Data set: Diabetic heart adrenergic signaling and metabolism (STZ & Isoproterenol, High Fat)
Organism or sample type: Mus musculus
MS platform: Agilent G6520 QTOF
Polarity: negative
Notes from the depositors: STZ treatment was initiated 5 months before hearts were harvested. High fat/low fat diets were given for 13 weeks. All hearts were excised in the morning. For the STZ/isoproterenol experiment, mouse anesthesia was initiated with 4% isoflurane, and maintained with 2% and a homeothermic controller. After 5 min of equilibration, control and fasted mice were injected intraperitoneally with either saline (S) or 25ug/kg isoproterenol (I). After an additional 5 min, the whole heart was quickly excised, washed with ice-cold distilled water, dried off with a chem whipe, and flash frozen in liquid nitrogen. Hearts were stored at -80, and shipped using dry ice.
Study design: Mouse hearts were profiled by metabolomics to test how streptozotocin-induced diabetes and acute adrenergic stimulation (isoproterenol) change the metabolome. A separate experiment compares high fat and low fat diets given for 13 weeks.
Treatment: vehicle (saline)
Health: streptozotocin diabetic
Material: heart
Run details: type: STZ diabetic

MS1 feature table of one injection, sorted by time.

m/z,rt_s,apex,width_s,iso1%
478.963,1181,2.3e3,9,24
400.990,1181,1.5e3,11,29
635.301,1181,8.9e2,20,-
344.996,1182,1.6e3,11,-
935.148,1182,1.1e3,9,-
272.869,1182,9.9e2,8,-
354.029,1182,8.9e2,14,-
338.032,1182,8.6e2,15,-
272.075,1183,3.3e3,15,17
230.009,1183,2.4e3,20,-
247.035,1183,1.7e3,25,-
655.084,1184,3.4e3,13,29
661.103,1184,1.6e3,12,28
693.038,1184,9.2e2,13,-
116.947,1184,8.8e2,9,-
275.208,1184,8.4e2,23,-
671.056,1185,2.8e3,12,36
656.082,1185,1.1e3,12,-
138.931,1185,1.0e3,29,-
196.896,1185,9.5e2,12,-
290.933,1185,8.8e2,10,-
366.910,1186,2.7e3,10,-
455.079,1186,1.6e3,8,-
289.931,1186,1.2e3,7,-
308.063,1186,9.0e2,14,-
256.221,1186,8.7e2,23,-
687.032,1186,8.3e2,10,-
336.883,1187,1.8e3,38,-
198.943,1188,2.6e3,31,-
272.874,1188,8.6e2,11,-
270.923,1189,1.4e3,4,-
258.908,1190,3.2e3,41,-
116.952,1191,1.1e3,15,-
134.890,1191,9.1e2,21,-
136.928,1192,2.4e3,46,-
210.920,1192,2.1e3,17,-
489.257,1192,1.0e3,39,-
208.923,1193,4.4e3,15,-
196.893,1193,1.3e3,13,-
233.912,1194,3.2e3,15,-
292.877,1194,3.2e3,13,-
310.886,1194,1.5e3,14,-
373.087,1194,1.2e3,11,-
312.891,1194,9.7e2,29,-
580.021,1194,9.5e2,16,-
234.909,1195,3.3e3,15,-
214.901,1195,1.6e3,17,-
364.873,1195,1.4e3,10,-
272.869,1195,8.9e2,18,-
156.937,1195,8.6e2,18,-
373.081,1196,1.0e3,8,-
245.000,1197,3.7e3,10,-
230.985,1197,3.1e3,14,17
251.116,1199,1.3e3,7,-
280.223,1199,1.0e3,66,-
365.002,1199,9.4e2,6,-
372.037,1199,8.4e2,8,-
423.011,1200,1.2e3,12,-
527.986,1200,9.1e2,13,-
657.939,1201,9.9e2,10,-
451.014,1201,8.4e2,12,-
304.045,1202,3.0e3,11,-
390.003,1202,1.4e3,10,-
421.969,1202,1.2e3,10,-
386.004,1202,9.9e2,12,-
419.969,1203,2.5e3,13,-
1062.128,1203,1.5e3,8,44
581.957,1203,1.3e3,9,-
513.022,1203,1.2e3,14,-
192.979,1203,1.2e3,11,-
639.929,1203,1.1e3,10,-
383.040,1203,1.1e3,11,-
138.969,1203,1.1e3,17,-
483.974,1203,1.0e3,11,-
1040.143,1203,8.8e2,6,-
731.048,1204,3.6e3,10,27
450.012,1204,3.4e3,12,-
428.032,1204,2.5e3,13,-
753.048,1204,2.0e3,9,-
435.047,1204,1.5e3,13,-
359.069,1204,1.2e3,7,-
509.975,1204,1.2e3,12,33
517.019,1204,1.2e3,11,-
384.985,1204,1.2e3,7,-
737.051,1204,1.1e3,9,-
730.092,1204,1.0e3,11,-
441.952,1204,8.2e2,12,-
210.989,1205,4.6e3,12,-
561.953,1205,3.7e3,12,33
360.058,1205,3.2e3,12,-
704.126,1205,2.5e3,10,33
428.026,1205,2.2e3,9,26
653.116,1205,1.6e3,9,-
606.059,1205,1.1e3,13,-
432.000,1205,1.1e3,13,-
439.033,1205,1.0e3,11,-
701.078,1205,9.6e2,9,-
707.110,1205,8.9e2,8,-
516.032,1206,3.9e3,11,-
254.021,1206,1.6e3,5,-
150.970,1206,1.4e3,12,-
256.224,1206,8.4e2,16,-
481.968,1207,3.7e3,9,20
576.052,1207,2.2e3,12,-
604.044,1207,2.1e3,8,23
588.048,1207,1.6e3,9,-
603.936,1207,1.3e3,296,-
459.031,1208,2.3e3,6,-
485.968,1208,1.7e3,6,-
504.981,1208,1.4e3,6,-
585.948,1208,1.1e3,7,-
813.050,1208,1.1e3,4,-
529.975,1208,9.3e2,7,-
200.937,1208,8.8e2,16,-
587.923,1208,8.3e2,5,-
699.892,1209,9.0e2,5,-
601.921,1209,8.5e2,5,-
459.981,1210,3.5e3,6,-
121.021,1211,2.6e3,9,-
178.960,1211,8.9e2,6,-
114.926,1212,3.4e3,7,-
165.009,1212,2.2e3,8,-
358.862,1212,1.3e3,17,-
1033.902,1213,3.2e3,9,24
254.965,1214,4.1e3,9,11
330.866,1214,2.0e3,6,-
352.842,1214,1.7e3,39,-
414.826,1215,1.2e3,22,-
194.933,1216,4.2e3,32,-
158.920,1216,1.4e3,27,-
214.879,1216,1.4e3,29,-
318.860,1216,9.9e2,10,-
280.896,1216,8.9e2,26,-
96.963,1217,3.5e3,33,-
118.944,1217,2.6e3,43,-
376.824,1217,1.3e3,35,-
514.759,1217,9.7e2,19,-
959.939,1217,8.4e2,82,-
336.871,1218,3.2e3,30,12
436.801,1218,2.1e3,24,-
372.834,1218,2.0e3,11,-
178.873,1218,1.2e3,14,-
175.936,1218,8.8e2,17,-
452.790,1218,8.7e2,13,-
291.015,1218,8.7e2,33,-
454.806,1219,1.4e3,6,-
360.859,1219,1.2e3,28,-
476.800,1219,1.2e3,13,-
298.858,1219,1.1e3,23,-
238.887,1219,1.0e3,12,-
1017.934,1220,2.1e3,28,-
316.863,1220,1.5e3,38,-
452.798,1220,9.1e2,32,-
394.829,1222,2.3e3,26,-
276.880,1222,1.5e3,26,-
200.934,1222,9.8e2,17,-
297.854,1222,9.3e2,25,-
134.915,1222,8.8e2,12,-
450.817,1223,1.4e3,43,-
531.251,1223,8.6e2,46,-
237.889,1224,1.1e3,16,-
220.887,1224,8.6e2,32,-
78.953,1225,4.2e3,48,-
356.835,1226,3.0e3,36,-
454.807,1226,1.4e3,8,-
318.859,1226,1.0e3,14,-
238.891,1227,1.0e3,20,-
178.877,1228,1.2e3,26,-
476.806,1229,1.1e3,22,-
196.906,1229,1.1e3,7,-
340.861,1229,9.6e2,32,-
434.802,1230,2.4e3,20,-
392.842,1230,1.5e3,36,-
315.867,1231,9.7e2,27,-
374.830,1232,4.3e3,34,-
156.926,1232,2.5e3,51,-
256.890,1233,1.0e3,30,-
505.238,1234,9.6e2,45,-
396.834,1234,9.5e2,31,-
276.874,1235,1.4e3,17,-
260.897,1235,1.1e3,44,-
274.865,1235,1.1e3,35,-
298.855,1235,9.6e2,23,-
280.892,1235,9.1e2,22,-
375.827,1235,8.6e2,35,-
330.876,1236,2.0e3,10,-
338.871,1236,1.7e3,32,-
235.899,1236,1.2e3,16,-
272.869,1237,1.5e3,11,-
398.835,1237,1.2e3,30,-
158.925,1237,1.1e3,13,-
178.957,1237,8.9e2,19,-
295.864,1238,1.1e3,31,-
256.884,1238,1.0e3,18,-
232.903,1240,3.5e3,12,-
260.995,1241,1.2e3,9,-
408.860,1241,8.5e2,14,-
354.833,1243,1.3e3,38,-
476.811,1243,1.2e3,14,-
373.842,1243,1.0e3,29,-
